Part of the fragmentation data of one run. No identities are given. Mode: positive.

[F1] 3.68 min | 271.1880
88.0768, 8; 115.0735, 7; 195.1373, 8; 201.0564, 12; 212.2373, 10; 213.1143, 10; 226.1858, 8; 231.1406, 9; 245.0348, 11; 256.1091, 8; 256.2625, 9; 271.1852, 100

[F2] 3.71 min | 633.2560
190.0817, 7; 205.1005, 5; 255.1163, 4; 271.1043, 5; 286.1289, 8; 299.1364, 45; 300.1435, 11; 301.1134, 6; 327.1419, 4; 427.1472, 12; 429.1666, 12; 430.1777, 5; 488.2215, 5; 633.2561, 100

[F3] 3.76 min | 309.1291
201.0764, 9; 206.8886, 6; 219.0865, 5; 239.1223, 6; 269.1427, 7; 273.2218, 7; 273.8817, 4; 309.1290, 100

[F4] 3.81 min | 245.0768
80.9475, 9; 162.9832, 5; 185.0773, 9; 221.1453, 15; 245.0774, 100

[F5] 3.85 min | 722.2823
258.1040, 12; 287.1398, 20; 299.1395, 100; 406.1386, 32; 407.1481, 15; 418.1414, 50; 419.1522, 14; 420.1387, 12; 438.1444, 15; 549.3498, 11; 558.7416, 11; 583.2559, 13; 704.2789, 30; 705.2773, 27

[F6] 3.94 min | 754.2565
134.9952, 8; 275.1271, 9; 286.1381, 12; 299.1363, 100; 300.1479, 17; 438.1180, 16; 450.1133, 34; 451.1222, 10; 468.1222, 29; 584.2151, 29; 584.2587, 61; 585.2589, 23; 736.2625, 9; 737.2431, 18

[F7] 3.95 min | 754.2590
136.0464, 21; 299.1364, 87; 300.1405, 19; 438.1119, 17; 450.1121, 33; 451.1149, 16; 456.1287, 22; 468.1217, 19; 507.8820, 17; 584.2582, 100; 585.2676, 86; 633.8303, 14; 644.7428, 12; 736.2424, 25

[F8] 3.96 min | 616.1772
88.0779, 14; 192.0018, 14; 206.9686, 14; 232.9181, 13; 246.9239, 14; 267.0802, 16; 274.9304, 16; 289.9466, 15; 315.1552, 21; 362.9310, 13; 436.9130, 15; 477.9913, 16; 539.9968, 20; 616.1730, 100

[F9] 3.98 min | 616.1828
208.9576, 13; 210.7822, 14; 226.9777, 13; 241.1314, 13; 289.9355, 15; 306.9353, 17; 311.9520, 18; 371.0002, 14; 470.8095, 17; 498.1392, 16; 540.0095, 23; 558.1492, 14; 613.2740, 23; 616.1760, 100

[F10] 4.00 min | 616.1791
201.2025, 48; 226.9462, 48; 227.9215, 80; 267.9811, 52; 290.9363, 72; 327.1301, 53; 336.9209, 62; 372.8011, 53; 413.9668, 67; 457.9798, 50; 475.9904, 73; 481.1107, 50; 558.0079, 100; 558.1932, 50

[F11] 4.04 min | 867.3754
194.0593, 7; 303.0034, 7; 351.2106, 6; 437.1962, 11; 453.1678, 100; 454.1647, 28; 455.1707, 21; 603.0296, 7; 720.6703, 7; 754.9075, 14; 821.0091, 7; 825.0422, 8; 862.9382, 12; 865.0833, 7

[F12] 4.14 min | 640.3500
258.8077, 79; 290.7872, 64; 330.9068, 69; 374.1007, 69; 401.1237, 79; 448.0313, 76; 478.2765, 67; 517.8220, 98; 517.8932, 100; 520.3380, 71; 555.1234, 71; 558.9733, 79; 586.2269, 86; 596.9673, 67

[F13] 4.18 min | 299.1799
144.9542, 3; 171.0778, 5; 239.0991, 3; 253.1759, 5; 265.1814, 5; 271.1475, 7; 278.8005, 3; 297.2214, 4; 299.1825, 100

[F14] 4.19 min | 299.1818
96.0632, 2; 133.0996, 3; 136.9302, 5; 239.1244, 5; 245.2159, 2; 247.7743, 2; 253.1758, 14; 281.2467, 3; 282.2054, 3; 299.1800, 100

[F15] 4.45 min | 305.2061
87.0520, 13; 183.0955, 20; 192.8974, 5; 264.7929, 9; 268.0701, 14; 271.2057, 8; 305.2098, 100

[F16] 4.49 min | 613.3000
254.1434, 9; 268.1306, 6; 272.9649, 8; 299.1408, 9; 311.1426, 8; 313.1552, 100; 314.1381, 8; 434.2483, 8; 447.8056, 7; 487.1455, 8; 528.9072, 7; 549.8490, 6; 611.2909, 43; 613.3079, 20

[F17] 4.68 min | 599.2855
149.0182, 6; 190.8505, 8; 313.1165, 15; 313.1542, 100; 314.1546, 18; 315.1531, 15; 315.2504, 7; 347.9546, 10; 381.2057, 11; 433.1485, 11; 436.1649, 6; 515.8410, 7; 565.0486, 7; 583.1820, 6

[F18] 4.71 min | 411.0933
161.1290, 7; 175.0308, 8; 233.1671, 13; 245.1602, 7; 259.0950, 9; 271.2053, 7; 338.8592, 9; 368.2108, 9; 371.0402, 8; 389.8297, 6; 393.2836, 7; 409.2086, 7; 409.3214, 6; 411.0974, 100

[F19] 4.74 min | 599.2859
143.1045, 6; 194.9170, 10; 208.8804, 7; 313.1538, 100; 314.1567, 20; 315.1660, 10; 341.3016, 14; 364.6605, 8; 398.8310, 6; 506.3053, 7; 533.6871, 6; 560.1747, 6; 583.3422, 10; 596.3770, 8

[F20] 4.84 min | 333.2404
237.2058, 5; 253.8589, 7; 260.8786, 6; 273.1971, 7; 289.1465, 5; 293.1293, 9; 321.6958, 6; 333.2397, 100

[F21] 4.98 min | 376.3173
99.0885, 11; 107.9647, 8; 123.0791, 10; 124.1002, 7; 155.0596, 12; 231.2156, 9; 247.0359, 8; 264.2406, 5; 297.8072, 7; 319.2266, 6; 332.2251, 6; 340.9130, 8; 343.2170, 8; 376.3202, 100

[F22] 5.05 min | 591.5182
153.0686, 13; 157.0211, 18; 159.1089, 12; 177.1178, 15; 229.1421, 13; 243.2095, 13; 248.1341, 12; 317.1795, 12; 573.5020, 95; 574.4904, 24; 588.5474, 14; 589.3525, 15; 589.5618, 27; 591.5157, 100

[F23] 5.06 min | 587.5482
241.2007, 9; 257.1034, 10; 308.1717, 9; 321.2318, 17; 325.1086, 9; 339.2332, 12; 343.0982, 10; 360.8476, 12; 457.3669, 9; 497.9512, 10; 531.4855, 13; 573.5151, 14; 574.4954, 12; 587.5477, 100

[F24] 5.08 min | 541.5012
161.9801, 8; 195.0621, 6; 256.2649, 8; 273.1752, 6; 289.2188, 17; 376.2709, 6; 391.3621, 6; 393.7645, 7; 431.3876, 6; 452.3421, 7; 499.3262, 9; 520.4094, 6; 523.4860, 13; 541.5012, 100

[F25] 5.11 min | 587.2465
203.0938, 44; 232.1546, 43; 263.9697, 38; 265.1628, 39; 270.1146, 58; 278.0804, 43; 301.1197, 100; 322.7457, 38; 329.1899, 52; 403.3125, 38; 446.2521, 38; 455.3690, 60; 517.7830, 46; 584.3083, 40

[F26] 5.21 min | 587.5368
80.9490, 70; 123.0460, 100; 197.1318, 65; 255.0012, 65; 307.1666, 89; 332.2157, 83; 362.1779, 83; 463.1503, 87; 534.1481, 65; 551.3418, 89; 551.4748, 83; 555.3569, 70; 567.3502, 74; 585.4553, 91

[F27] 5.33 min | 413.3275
80.9482, 7; 83.0044, 6; 119.0845, 13; 170.9971, 13; 242.9517, 7; 353.2863, 7; 365.3317, 6; 371.3317, 6; 394.3472, 6; 395.3625, 9; 397.2603, 5; 411.3011, 9; 411.3831, 6; 413.3252, 100

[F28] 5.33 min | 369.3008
162.9040, 5; 186.8893, 7; 205.1835, 6; 243.0504, 6; 251.9759, 5; 256.2662, 5; 264.9861, 4; 272.9709, 6; 274.8352, 5; 310.2375, 5; 324.3274, 4; 330.8048, 4; 367.2544, 6; 369.2964, 100

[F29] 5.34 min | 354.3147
75.0279, 17; 77.0070, 18; 99.0610, 22; 113.0778, 32; 117.0710, 32; 128.1150, 20; 131.0887, 34; 147.0814, 41; 313.2878, 41; 331.3004, 93; 332.3019, 39; 335.2962, 18; 349.3112, 20; 354.3200, 100

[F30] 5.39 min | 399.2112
77.0052, 9; 142.9396, 8; 183.0710, 9; 209.8723, 9; 239.0515, 8; 315.7911, 8; 319.0143, 11; 341.0678, 8; 356.8614, 9; 380.3069, 10; 384.3016, 6; 388.7855, 9; 395.2023, 9; 399.2100, 100

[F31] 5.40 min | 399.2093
81.0691, 11; 90.9692, 6; 141.9985, 7; 163.1482, 7; 310.8287, 7; 334.1706, 7; 345.2433, 10; 379.3056, 6; 381.2547, 5; 381.3007, 14; 397.2459, 12; 397.3326, 10; 397.4095, 7; 399.2056, 100

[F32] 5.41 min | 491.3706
147.1144, 8; 207.0663, 8; 251.0906, 7; 323.1439, 8; 323.1967, 8; 338.7097, 8; 363.1858, 8; 418.2823, 7; 430.3841, 9; 431.2105, 7; 433.9038, 9; 439.3383, 7; 489.3474, 15; 491.3652, 100

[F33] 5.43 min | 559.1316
207.0311, 6; 225.0413, 6; 227.0576, 7; 276.8130, 5; 281.1690, 4; 298.0853, 4; 301.2045, 11; 351.2151, 5; 355.0721, 5; 372.0660, 5; 373.0982, 7; 387.3182, 4; 557.3830, 8; 559.1298, 100

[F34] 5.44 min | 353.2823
89.0415, 7; 111.0576, 10; 117.0697, 7; 209.1764, 7; 225.2049, 7; 255.0836, 8; 285.0076, 16; 295.2809, 9; 313.2919, 35; 314.2913, 11; 331.3039, 100; 332.3126, 21; 333.3028, 9; 349.3169, 15

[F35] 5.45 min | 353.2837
77.0066, 15; 95.0151, 15; 99.0608, 23; 113.0764, 26; 117.0712, 20; 129.0731, 12; 131.0857, 18; 296.2900, 12; 313.2869, 51; 314.2923, 21; 331.3024, 100; 332.3014, 11; 337.3034, 11; 339.9987, 11

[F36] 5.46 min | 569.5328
177.1127, 5; 283.2780, 13; 284.2902, 5; 299.3045, 5; 313.2895, 6; 317.2536, 6; 531.2994, 5; 549.8428, 6; 551.5253, 13; 552.5210, 6; 566.5683, 8; 567.3961, 5; 567.5638, 5; 569.5309, 100

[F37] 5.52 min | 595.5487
177.0900, 5; 209.0818, 5; 209.1515, 5; 258.8130, 5; 381.3039, 6; 401.3401, 7; 434.8096, 5; 445.1628, 6; 535.3185, 8; 577.5392, 15; 578.5397, 9; 579.5638, 9; 592.4938, 6; 595.5487, 100

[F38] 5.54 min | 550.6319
98.9238, 8; 138.9191, 5; 229.0367, 7; 284.8169, 8; 295.0911, 6; 353.1587, 7; 381.2975, 5; 387.7692, 7; 391.2691, 6; 468.9618, 6; 485.3938, 7; 514.3513, 6; 517.4216, 7; 550.6277, 100

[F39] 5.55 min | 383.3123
127.0773, 6; 142.8965, 6; 144.9329, 6; 155.0444, 7; 259.1011, 8; 282.2807, 9; 303.2976, 6; 338.3449, 22; 339.3501, 11; 340.1811, 8; 341.8710, 6; 381.2277, 8; 381.2914, 100; 381.3309, 15

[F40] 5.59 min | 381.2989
78.9787, 8; 123.0386, 5; 127.0340, 10; 156.1402, 10; 170.0593, 8; 183.0677, 8; 199.0267, 9; 265.2573, 10; 279.2842, 7; 333.2924, 5; 357.1921, 6; 377.0123, 6; 379.2136, 9; 381.2964, 100

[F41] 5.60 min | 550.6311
177.1490, 12; 197.7737, 10; 268.8836, 11; 295.1259, 13; 296.2570, 9; 298.2293, 10; 324.9806, 10; 395.1367, 12; 397.2612, 11; 413.2928, 13; 509.2869, 10; 511.8171, 12; 528.3770, 10; 550.6234, 100

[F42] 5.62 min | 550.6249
163.0332, 8; 267.1897, 6; 278.8860, 9; 293.1278, 6; 293.1748, 8; 381.2978, 9; 382.2931, 7; 413.3117, 10; 425.3478, 11; 469.4210, 7; 516.6306, 7; 547.4172, 8; 549.1060, 7; 550.6268, 100

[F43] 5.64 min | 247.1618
80.9487, 9; 98.0633, 9; 107.0626, 8; 115.9619, 6; 124.0852, 100; 125.0881, 8; 145.1042, 6; 148.0926, 6; 166.0958, 12; 194.1291, 13; 206.1375, 19; 221.1507, 18

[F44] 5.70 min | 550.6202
80.9493, 68; 138.9047, 46; 267.1126, 44; 270.2133, 34; 284.8128, 38; 305.1400, 39; 363.2445, 35; 363.2892, 40; 466.7193, 38; 475.1742, 35; 481.2435, 38; 494.0005, 41; 529.5683, 36; 548.4407, 100

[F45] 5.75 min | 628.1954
223.0615, 39; 225.0390, 28; 225.0603, 16; 281.0510, 18; 297.0828, 22; 299.0620, 24; 343.1015, 12; 355.0695, 100; 356.0686, 29; 359.0252, 17; 371.0986, 83; 372.1076, 49; 373.0998, 22; 445.1197, 16

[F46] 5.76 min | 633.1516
225.0588, 2; 297.0786, 2; 332.1018, 6; 333.1066, 2; 344.1140, 4; 355.0756, 3; 357.0601, 5; 358.0659, 4; 371.0999, 6; 372.0923, 3; 373.0986, 8; 374.0945, 3; 630.2386, 7; 633.1509, 100

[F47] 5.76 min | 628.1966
223.0613, 19; 281.0516, 10; 285.0127, 13; 331.1027, 100; 332.1030, 12; 343.1028, 30; 344.1062, 9; 355.0676, 33; 356.0676, 14; 371.1025, 35; 372.0981, 16; 373.1066, 10; 374.1147, 10; 446.1242, 16

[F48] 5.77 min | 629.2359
121.0128, 5; 171.0098, 3; 177.1274, 3; 299.0580, 5; 299.1452, 4; 301.0585, 3; 331.1021, 100; 332.1020, 19; 343.1040, 32; 344.1097, 11; 345.1057, 5; 371.1010, 10; 371.1577, 3; 629.2401, 48

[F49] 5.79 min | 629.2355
321.1321, 2; 331.1011, 100; 332.1040, 13; 343.1001, 18; 344.1072, 9; 345.1020, 4; 347.1729, 2; 371.1125, 4; 629.2312, 29

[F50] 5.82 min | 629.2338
123.0419, 7; 137.0066, 9; 234.1427, 7; 254.1041, 6; 293.1714, 6; 331.1016, 94; 332.1111, 16; 333.1060, 9; 343.1001, 56; 344.1049, 19; 356.0650, 6; 391.2919, 6; 475.2220, 6; 629.2331, 100

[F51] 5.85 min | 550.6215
153.0464, 6; 216.9221, 5; 245.9488, 5; 275.9050, 5; 298.3443, 10; 346.9384, 5; 363.2857, 5; 400.7419, 5; 423.9961, 5; 429.7969, 5; 511.1149, 6; 548.4066, 6; 548.4470, 5; 550.6272, 100

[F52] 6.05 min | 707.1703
190.9051, 2; 223.0690, 3; 264.8407, 2; 282.0515, 2; 346.7921, 2; 356.0719, 4; 369.7747, 2; 371.0912, 2; 373.0980, 3; 445.1406, 2; 447.1227, 3; 537.9137, 2; 643.9902, 3; 707.1684, 100

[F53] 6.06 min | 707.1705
225.0590, 1; 233.9145, 1; 256.8180, 1; 341.0172, 1; 355.0705, 2; 371.0997, 2; 372.1219, 1; 373.0969, 2; 407.3873, 1; 431.0943, 1; 433.0816, 1; 447.1117, 3; 704.5438, 1; 707.1680, 100

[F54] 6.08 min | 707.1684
122.9339, 2; 225.0325, 2; 355.0691, 4; 356.0643, 2; 359.0431, 2; 360.0407, 2; 371.1180, 2; 372.0980, 3; 373.1027, 6; 381.3012, 2; 385.2433, 2; 446.1271, 3; 447.1147, 4; 707.1687, 100

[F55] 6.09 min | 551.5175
140.9699, 70; 192.9411, 67; 200.8651, 50; 282.2755, 100; 282.8203, 69; 296.2598, 54; 299.3069, 54; 357.7746, 65; 399.8219, 72; 432.2629, 87; 509.3054, 61; 519.2244, 61; 535.5180, 52; 548.4390, 57

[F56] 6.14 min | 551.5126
107.9652, 80; 133.0696, 84; 206.8990, 80; 221.1583, 66; 298.3477, 64; 307.8372, 70; 318.9897, 66; 424.8257, 68; 464.6842, 64; 514.9148, 64; 526.6683, 100; 535.5115, 68; 549.2114, 88; 549.4010, 66

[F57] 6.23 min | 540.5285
96.0583, 7; 196.8602, 13; 216.9244, 7; 254.2515, 12; 267.2231, 7; 281.2940, 56; 282.2795, 100; 283.2871, 40; 299.3034, 54; 309.3199, 7; 312.9436, 9; 521.3599, 7; 537.5336, 61; 538.5339, 56

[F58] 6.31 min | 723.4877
167.1062, 3; 203.1768, 3; 401.3395, 4; 439.2152, 6; 495.2664, 4; 551.3220, 9; 559.2482, 3; 607.3927, 13; 608.3896, 4; 663.4511, 19; 664.4744, 8; 665.4614, 6; 685.4355, 100; 686.4411, 25

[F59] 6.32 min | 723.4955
156.9943, 2; 324.3465, 2; 342.7694, 2; 495.2712, 7; 496.2689, 3; 551.3334, 4; 552.3375, 2; 607.3992, 5; 608.3984, 4; 663.4569, 18; 664.4575, 5; 685.4361, 100; 686.4426, 30; 687.4383, 10

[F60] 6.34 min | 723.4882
254.8241, 2; 495.2629, 6; 551.3226, 4; 607.3929, 10; 608.3984, 6; 663.4594, 13; 664.4565, 9; 665.4420, 2; 665.4717, 2; 685.3278, 3; 685.3771, 7; 685.4376, 100; 686.4378, 35; 687.4473, 11

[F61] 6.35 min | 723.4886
383.1369, 3; 439.2054, 4; 440.1951, 3; 495.2621, 7; 496.2686, 3; 551.3276, 6; 552.3283, 4; 607.3921, 16; 608.3877, 3; 663.4537, 27; 664.4607, 13; 665.4592, 4; 685.4361, 100; 686.4417, 32

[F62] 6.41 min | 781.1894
124.0857, 3; 300.0661, 3; 355.0696, 7; 356.0786, 4; 359.0227, 3; 360.0266, 3; 371.1010, 7; 373.1018, 4; 429.0893, 4; 445.1191, 3; 446.1248, 4; 447.1198, 3; 778.2350, 3; 781.1893, 100

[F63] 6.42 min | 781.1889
297.0812, 4; 299.0616, 4; 355.0678, 10; 356.0703, 5; 359.0263, 3; 371.0970, 7; 372.1006, 5; 373.1010, 7; 374.1023, 4; 430.0952, 3; 431.0943, 3; 432.0901, 3; 447.1155, 2; 781.1879, 100

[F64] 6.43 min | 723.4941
383.1332, 3; 439.1943, 4; 495.2679, 8; 551.3254, 9; 552.3351, 4; 607.3969, 11; 608.3978, 4; 663.4490, 21; 664.4497, 10; 665.4597, 6; 685.4376, 100; 686.4376, 34; 687.4433, 7; 721.4912, 3

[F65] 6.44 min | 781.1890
223.0595, 6; 299.0583, 4; 299.0800, 3; 337.0630, 2; 355.0737, 4; 356.0696, 3; 357.0656, 3; 371.1009, 4; 372.0902, 3; 373.0955, 3; 374.0909, 3; 431.0797, 3; 447.1170, 4; 781.1887, 100

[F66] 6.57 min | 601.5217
204.9899, 66; 229.0108, 100; 254.2151, 92; 254.8211, 84; 303.9714, 100; 399.3967, 68; 399.8418, 87; 400.7323, 84; 476.3068, 79; 492.0618, 87; 547.3525, 76; 564.8887, 82; 598.5223, 68; 599.5077, 74

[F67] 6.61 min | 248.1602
80.9469, 18; 124.0858, 100; 136.0850, 5; 203.9079, 4; 206.1314, 4; 210.9554, 3; 236.8964, 4

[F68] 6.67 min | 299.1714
90.9767, 88; 185.0109, 100; 196.1918, 85; 201.8032, 80; 218.0684, 54; 242.8446, 59; 256.2581, 46; 257.1338, 66; 282.2832, 59

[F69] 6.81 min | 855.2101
251.1233, 4; 298.0826, 6; 299.0598, 6; 309.1319, 5; 355.0729, 9; 356.0828, 5; 358.0667, 6; 358.9174, 5; 371.0970, 7; 372.0979, 8; 437.1887, 5; 445.0776, 5; 521.1411, 8; 855.2107, 100

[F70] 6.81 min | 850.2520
149.0420, 20; 223.0662, 35; 224.0599, 25; 281.0490, 52; 297.0841, 24; 341.0217, 37; 355.0679, 100; 357.0577, 26; 371.1018, 39; 372.0962, 22; 373.1100, 23; 429.0894, 32; 445.1198, 58; 525.3912, 23

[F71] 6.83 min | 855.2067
300.0649, 5; 301.0632, 7; 355.0720, 11; 356.0711, 6; 357.0645, 6; 358.0649, 9; 371.0989, 6; 372.1115, 5; 373.0849, 5; 374.1049, 6; 429.0915, 7; 446.1146, 11; 817.2639, 4; 855.2056, 100

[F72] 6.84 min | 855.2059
281.8990, 3; 298.0747, 4; 356.0669, 10; 357.0643, 4; 359.0261, 4; 371.1034, 22; 372.1003, 6; 373.0976, 9; 374.1099, 3; 375.0916, 3; 446.1301, 5; 503.1036, 3; 684.2687, 3; 855.2076, 100

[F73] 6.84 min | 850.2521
297.0735, 25; 300.0632, 14; 341.0111, 14; 343.0129, 23; 355.0684, 80; 357.0651, 16; 359.0230, 20; 371.1028, 100; 372.1070, 28; 431.0994, 19; 432.0869, 16; 446.1235, 22; 447.0986, 22; 801.4298, 16

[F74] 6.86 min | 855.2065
165.0035, 6; 223.0674, 6; 224.0562, 7; 267.0065, 7; 318.8441, 7; 355.0677, 14; 357.0728, 11; 359.0256, 6; 371.0947, 7; 372.0951, 11; 446.1106, 9; 512.0491, 6; 582.8644, 6; 855.2073, 100

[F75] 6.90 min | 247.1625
80.9477, 14; 83.0590, 7; 120.9643, 4; 124.0854, 100; 125.0609, 5; 125.0940, 14; 129.9402, 5; 148.0868, 16; 165.1113, 8; 177.0750, 7; 181.9715, 3; 204.8582, 3

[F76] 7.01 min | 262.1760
107.9648, 100; 164.1016, 57; 178.0033, 38; 217.8951, 57; 227.0340, 70; 245.1529, 45

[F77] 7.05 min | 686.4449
213.9828, 19; 226.9573, 21; 231.0037, 18; 273.1277, 18; 288.8325, 18; 291.0364, 26; 358.7821, 22; 387.0228, 18; 389.0543, 21; 430.9002, 18; 465.0853, 23; 556.4416, 18; 683.6686, 18; 686.4472, 100

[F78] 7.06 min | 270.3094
80.9488, 77; 186.2216, 72; 254.2477, 100

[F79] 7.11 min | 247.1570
80.9441, 9; 124.0857, 100; 125.0872, 10; 140.9786, 6; 147.0513, 6; 148.0846, 5; 165.1116, 6; 189.1153, 17; 206.1317, 5; 210.8607, 5; 228.1409, 5

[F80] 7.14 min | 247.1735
80.9474, 3; 124.0857, 100; 125.0888, 11; 129.9388, 3; 148.0830, 6; 165.0997, 3; 167.1187, 4; 182.9632, 6; 189.1145, 11; 199.9656, 5; 206.1417, 8; 207.2603, 3; 213.0080, 4; 228.2714, 3

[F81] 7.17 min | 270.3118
80.9483, 3; 132.9819, 4; 254.2393, 6; 264.7200, 6; 270.3148, 100

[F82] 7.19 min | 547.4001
147.1177, 70; 193.0195, 68; 262.0038, 59; 271.0977, 61; 298.3393, 77; 305.1408, 79; 378.0533, 66; 415.9063, 55; 416.2437, 100; 457.9550, 66; 465.5533, 98; 545.0987, 57; 545.3546, 82; 545.4036, 84

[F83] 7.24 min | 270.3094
82.9454, 78; 90.9783, 100; 163.1077, 78

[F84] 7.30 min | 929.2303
226.9489, 19; 287.0623, 11; 297.0813, 11; 299.0593, 17; 322.0180, 13; 360.0274, 13; 371.0963, 19; 430.0838, 16; 430.6911, 15; 446.1267, 13; 497.8124, 13; 601.6607, 16; 882.9418, 12; 929.2256, 100

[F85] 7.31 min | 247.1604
80.9491, 7; 124.0846, 100; 160.9838, 5; 163.9667, 5; 166.1173, 5; 200.9813, 9; 205.0850, 11; 206.1424, 5; 221.9161, 5; 247.1629, 22

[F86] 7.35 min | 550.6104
80.9463, 40; 82.9471, 45; 139.9686, 50; 148.9362, 34; 174.0557, 38; 219.0584, 32; 276.2322, 41; 288.8820, 44; 298.3539, 100; 314.8586, 34; 356.9453, 36; 358.9491, 39; 374.8865, 70; 512.9886, 36

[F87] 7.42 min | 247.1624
90.9771, 6; 124.0855, 100; 125.0880, 9; 135.9679, 2; 148.0850, 11; 189.1097, 3; 191.9803, 3; 206.1386, 9; 247.1648, 10

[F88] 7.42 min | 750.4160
107.9670, 19; 184.8845, 12; 198.0255, 12; 216.9237, 23; 218.9168, 13; 226.9483, 15; 253.0623, 16; 331.1403, 12; 693.3561, 21; 709.3830, 100; 710.3734, 19; 711.3853, 15; 714.3972, 13; 730.7284, 12

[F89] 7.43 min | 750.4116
278.8056, 12; 311.3181, 13; 331.0887, 12; 342.8636, 21; 387.2018, 11; 465.9520, 11; 478.8524, 10; 492.8039, 11; 696.3435, 15; 709.3827, 100; 710.3726, 49; 711.3757, 39; 712.3909, 18; 713.3453, 11

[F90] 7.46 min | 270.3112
87.9789, 54; 124.0866, 100; 153.0645, 70; 186.2206, 70; 187.0962, 51; 226.0746, 49; 254.2432, 32

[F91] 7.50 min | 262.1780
90.9765, 8; 123.0743, 8; 123.1138, 6; 145.0851, 7; 149.0616, 7; 161.0954, 4; 177.1104, 7; 189.0868, 9; 190.0903, 4; 203.1035, 7; 206.1160, 5; 220.1763, 4; 245.1495, 7; 262.1765, 100

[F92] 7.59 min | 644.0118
201.8292, 8; 206.8874, 6; 248.9018, 8; 282.8852, 7; 301.8368, 12; 304.8927, 8; 336.2299, 8; 386.6784, 9; 410.2852, 10; 508.7158, 7; 568.7285, 7; 635.5437, 8; 637.8877, 7; 644.0132, 100

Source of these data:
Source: Homo sapiens
MS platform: maXis
Preparation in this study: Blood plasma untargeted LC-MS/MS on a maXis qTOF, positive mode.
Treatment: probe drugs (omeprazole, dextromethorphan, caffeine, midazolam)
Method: LC-MS/MS positive mode maXis
Material: blood plasma
Time: 240 min after dosing
Clinical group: after antibiotics
Study: INN - Drug Metabolism Blood
Accession: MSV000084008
